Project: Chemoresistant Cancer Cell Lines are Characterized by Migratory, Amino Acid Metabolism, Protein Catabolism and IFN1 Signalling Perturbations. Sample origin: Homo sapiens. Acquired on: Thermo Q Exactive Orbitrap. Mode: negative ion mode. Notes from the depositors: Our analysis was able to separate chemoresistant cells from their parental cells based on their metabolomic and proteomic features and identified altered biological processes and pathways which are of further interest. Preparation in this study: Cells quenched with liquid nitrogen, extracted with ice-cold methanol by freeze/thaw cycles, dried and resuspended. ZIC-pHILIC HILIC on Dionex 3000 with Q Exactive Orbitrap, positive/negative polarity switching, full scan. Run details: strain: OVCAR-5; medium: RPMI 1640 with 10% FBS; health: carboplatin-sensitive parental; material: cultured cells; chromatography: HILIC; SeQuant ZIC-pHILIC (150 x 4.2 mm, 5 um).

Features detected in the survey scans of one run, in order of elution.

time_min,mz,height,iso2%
9.53,323.694,4.4e5,-
9.53,205.800,3.5e5,-
9.55,205.858,3.0e5,-
9.55,203.803,2.8e5,-
9.55,290.013,2.5e5,-
9.56,591.342,2.4e5,-
9.58,391.071,3.4e5,-
9.59,515.327,1.4e6,-
9.59,244.004,6.8e5,-
9.61,261.970,6.6e5,-
9.61,111.020,4.1e5,-
9.61,257.959,3.6e5,-
9.61,203.818,2.8e5,-
9.61,259.957,2.5e5,-
9.62,263.967,6.2e5,-
9.62,616.406,3.4e5,-
9.62,147.045,2.6e5,-
9.64,174.098,2.4e6,-
9.64,740.494,1.3e6,-
9.64,516.329,3.2e5,-
9.64,146.054,2.3e5,-
9.65,585.203,5.7e5,-
9.65,301.056,4.7e5,-
9.65,246.002,4.6e5,-
9.65,144.975,4.6e5,-
9.65,103.999,2.7e5,-
9.65,258.990,2.4e5,-
9.67,188.056,2.0e6,-
9.67,258.079,2.5e5,-
9.68,587.200,7.7e5,50
9.68,433.139,4.4e5,-
9.68,355.034,4.1e5,-
9.68,307.726,3.1e5,-
9.68,288.986,2.3e5,-
9.70,640.382,3.8e5,-
9.70,372.104,2.8e5,-
9.70,224.801,2.5e5,-
9.71,321.696,5.1e5,-
9.71,159.066,2.8e5,-
9.71,128.019,2.3e5,-
9.73,231.123,3.6e5,-
9.73,221.811,2.7e5,-
9.74,638.379,3.6e5,-
9.76,89.018,1.7e6,-
9.76,212.800,1.6e6,-
9.76,89.015,1.3e6,-
9.76,245.077,5.7e5,-
9.76,203.869,3.9e5,-
9.76,332.659,2.9e5,-
9.77,187.059,4.0e5,-
9.82,305.728,5.1e5,-
9.82,374.120,4.4e5,-
9.83,176.071,3.4e5,-
9.83,186.054,3.3e5,-
9.83,167.057,2.7e5,-
9.86,89.001,3.6e5,-
9.86,807.540,3.6e5,-
9.86,330.662,3.1e5,-
9.88,128.020,9.8e5,-
9.88,170.996,4.0e5,-
9.88,221.946,3.8e5,-
9.88,301.041,2.7e5,-
9.88,509.773,2.6e5,-
9.89,187.857,3.3e5,-
9.91,332.659,4.8e5,-
9.91,187.097,4.0e5,-
9.91,225.945,3.1e5,-
9.92,296.780,4.0e5,-
9.92,123.906,3.2e5,-
9.94,199.134,4.9e5,-
9.96,457.716,6.4e5,-
9.96,186.053,3.9e5,-
9.97,146.046,2.3e6,-
9.97,337.009,3.5e5,-
9.99,639.377,1.2e6,-
9.99,128.055,8.4e5,-
9.99,128.013,5.6e5,-
9.99,115.040,3.2e5,-
10.00,89.012,1.4e6,-
10.00,280.063,3.3e5,-
10.02,229.790,3.5e5,-
10.03,509.773,3.9e5,-
10.05,268.887,1.8e6,-
10.05,189.046,1.3e6,-
10.05,133.031,3.3e5,-
10.06,420.840,2.5e6,-
10.06,418.843,2.1e6,-
10.06,270.885,4.5e5,-
10.06,282.884,4.1e5,-
10.08,179.955,2.5e6,-
10.08,115.020,1.9e6,-
10.08,284.940,1.2e6,-
10.08,89.002,8.7e5,-
10.08,261.885,6.8e5,-
10.08,357.820,4.8e5,-
10.08,640.383,3.9e5,-
10.08,168.949,3.8e5,-
10.08,563.562,3.5e5,-
10.09,103.040,1.2e6,-
10.09,92.067,4.4e5,-
